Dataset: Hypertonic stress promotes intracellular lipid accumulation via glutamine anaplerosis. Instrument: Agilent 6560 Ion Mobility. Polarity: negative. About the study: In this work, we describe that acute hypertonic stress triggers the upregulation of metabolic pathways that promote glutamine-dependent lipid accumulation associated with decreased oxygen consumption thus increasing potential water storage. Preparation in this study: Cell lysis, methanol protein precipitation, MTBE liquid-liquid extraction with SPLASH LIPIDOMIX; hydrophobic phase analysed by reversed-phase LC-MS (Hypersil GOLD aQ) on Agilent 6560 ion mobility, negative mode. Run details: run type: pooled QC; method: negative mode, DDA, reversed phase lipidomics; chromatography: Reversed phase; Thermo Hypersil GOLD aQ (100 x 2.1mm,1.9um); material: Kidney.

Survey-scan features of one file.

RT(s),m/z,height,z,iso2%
941,323.011,4.0e3,-,-
941,387.016,3.6e3,-,-
941,583.031,3.5e3,-,-
941,471.012,3.4e3,-,-
941,681.034,3.4e3,-,-
941,529.016,3.4e3,-,-
941,731.726,5.1e3,-,-
941,1011.758,4.2e3,-,-
941,336.998,3.7e3,-,-
941,381.004,3.4e3,-,-
942,519.025,4.0e3,-,-
942,330.998,3.9e3,-,-
942,641.035,3.9e3,-,-
942,529.026,3.7e3,-,-
942,487.022,3.7e3,-,-
942,307.001,3.6e3,-,-
942,431.009,3.5e3,-,-
942,533.023,3.4e3,-,-
942,365.011,3.4e3,-,-
942,634.617,3.4e3,-,-
943,401.007,3.8e3,-,-
943,269.002,3.8e3,-,-
943,807.631,3.8e3,-,-
943,645.034,3.6e3,-,-
943,627.032,3.4e3,-,-
943,671.035,3.4e3,-,-
944,798.630,4.4e3,-,-
944,176.998,3.8e3,-,-
944,351.009,3.7e3,-,-
944,687.039,3.4e3,-,-
944,643.037,3.4e3,-,-
944,685.043,3.4e3,-,-
944,772.624,9.3e3,1,-
944,874.658,8.6e3,-,-
944,901.669,5.5e3,-,-
944,241.009,3.7e3,-,-
944,889.820,3.7e3,-,-
944,707.041,3.6e3,-,-
944,415.014,3.6e3,-,-
944,363.009,3.5e3,-,-
